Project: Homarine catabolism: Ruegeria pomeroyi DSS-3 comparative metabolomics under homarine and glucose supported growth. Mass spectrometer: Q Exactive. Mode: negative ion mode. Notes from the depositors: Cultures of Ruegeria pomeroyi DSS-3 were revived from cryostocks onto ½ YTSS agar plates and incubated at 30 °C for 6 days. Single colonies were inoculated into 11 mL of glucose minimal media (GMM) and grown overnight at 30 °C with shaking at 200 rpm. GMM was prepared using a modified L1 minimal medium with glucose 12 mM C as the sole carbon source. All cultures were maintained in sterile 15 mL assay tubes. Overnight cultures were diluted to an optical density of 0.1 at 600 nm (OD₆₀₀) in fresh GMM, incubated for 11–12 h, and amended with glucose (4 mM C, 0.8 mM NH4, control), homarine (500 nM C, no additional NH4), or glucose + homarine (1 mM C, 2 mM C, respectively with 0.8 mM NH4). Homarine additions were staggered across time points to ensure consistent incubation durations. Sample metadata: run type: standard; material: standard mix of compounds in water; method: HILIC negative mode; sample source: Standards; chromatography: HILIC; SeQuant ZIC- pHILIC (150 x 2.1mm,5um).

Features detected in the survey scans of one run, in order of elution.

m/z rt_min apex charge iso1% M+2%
94.9306 12.24 5.8e4 - - -
108.0555 12.24 5.3e4 - - -
318.9796 12.24 5.3e4 - - -
61.0173 12.26 2.8e5 - - -
396.9568 12.26 8.8e4 - - -
211.9116 12.26 5.4e4 - - -
172.0622 12.26 4.7e4 - - -
166.9953 12.27 6.3e4 - - -
156.9508 12.27 5.4e4 - - -
166.9564 12.27 4.3e4 - - -
150.9372 12.27 4.2e4 - - -
272.8832 12.27 4.1e4 - - -
293.8911 12.29 1.0e5 - - -
68.9945 12.29 5.0e4 - - -
117.0910 12.29 4.8e4 - - -
95.0275 12.29 4.2e4 - - -
129.0547 12.29 3.7e4 - - -
136.9357 12.31 6.5e4 - - -
61.0257 12.31 5.6e4 - - -
239.1401 12.31 3.2e4 - - -
234.9214 12.32 1.7e5 - - -
115.0024 12.32 1.4e5 - - -
132.0292 12.32 1.1e5 - - -
72.0079 12.32 5.8e4 - - -
175.9536 12.32 5.2e4 - - -
294.8882 12.34 7.2e4 - - -
123.9009 12.34 6.6e4 - - -
300.9041 12.36 5.7e4 - - -
173.9610 12.36 4.5e4 - - -
140.9645 12.36 3.7e4 - - -
212.9374 12.38 4.0e4 - - -
284.2677 12.39 5.5e4 - - -
156.9541 12.39 5.4e4 - - -
336.8988 12.39 4.9e4 - - -
105.9348 12.39 4.7e4 - - -
61.0042 12.41 5.1e4 - - -
354.8659 12.41 4.4e4 - - -
116.0342 12.42 5.9e4 - - -
117.9275 12.42 3.6e4 - - -
87.0188 12.42 3.5e4 - - -
218.9631 12.44 5.0e4 - - -
61.0265 12.44 4.4e4 - - -
194.9393 12.46 2.8e5 - - -
68.0130 12.46 2.4e5 - - -
131.0353 12.46 1.8e5 - - -
144.0558 12.46 7.5e4 - - -
161.0457 12.46 7.0e4 - - -
173.0824 12.46 6.9e4 - - -
160.0507 12.46 5.8e4 - - -
93.0082 12.46 4.8e4 - - -
146.0350 12.46 4.8e4 - - -
133.0397 12.46 4.0e4 - - -
94.0286 12.46 3.6e4 - - -
190.0728 12.48 4.6e4 - - -
74.9926 12.49 1.5e5 - - -
157.0113 12.49 5.8e4 - - -
195.9053 12.49 4.3e4 - - -
146.0714 12.51 5.3e4 - - -
123.0188 12.51 4.5e4 - - -
216.9214 12.51 4.5e4 - - -
112.0141 12.53 3.5e4 - - -
61.0042 12.55 5.2e4 - - -
134.9721 12.56 9.1e4 - - -
116.0059 12.56 6.1e4 - - -
228.9315 12.56 6.1e4 - - -
234.9322 12.58 8.6e4 - - -
135.0174 12.61 1.6e5 - - -
176.9283 12.61 3.2e4 - - -
61.0264 12.64 6.7e4 - - -
71.0126 12.67 2.0e5 - - -
227.2013 12.67 4.2e4 - - -
129.0295 12.67 3.9e4 - - -
165.0774 12.67 3.5e4 - - -
93.0082 12.69 4.5e4 - - -
116.9584 12.71 4.1e4 - - -
397.1301 12.71 3.5e4 - - -
226.8466 12.72 4.8e4 - - -
118.0399 12.74 1.7e5 - - -
171.0669 12.74 1.5e5 - - -
214.0812 12.74 1.2e5 - - -
187.0619 12.74 6.9e4 - - -
157.0112 12.74 4.9e4 - - -
384.9569 12.76 6.3e4 - - -
172.0621 12.76 4.3e4 - - -
89.0232 12.77 1.9e5 - - -
72.9919 12.77 7.5e4 - - -
103.0025 12.79 5.6e4 - - -
123.8958 12.79 3.7e4 - - -
61.0050 12.80 6.3e4 - - -
123.9419 12.80 4.3e4 - - -
152.0393 12.82 6.1e4 - - -
78.9578 12.82 5.3e4 - - -
337.0003 12.85 5.1e4 - - -
327.0700 12.85 4.9e4 - - -
425.0807 12.87 8.0e4 - - -
119.0603 12.87 4.3e4 - - -
202.0729 12.87 3.6e4 - - -
61.0259 12.89 5.8e4 - - -
116.0243 12.89 4.8e4 - - -
200.0937 12.89 4.8e4 - - -
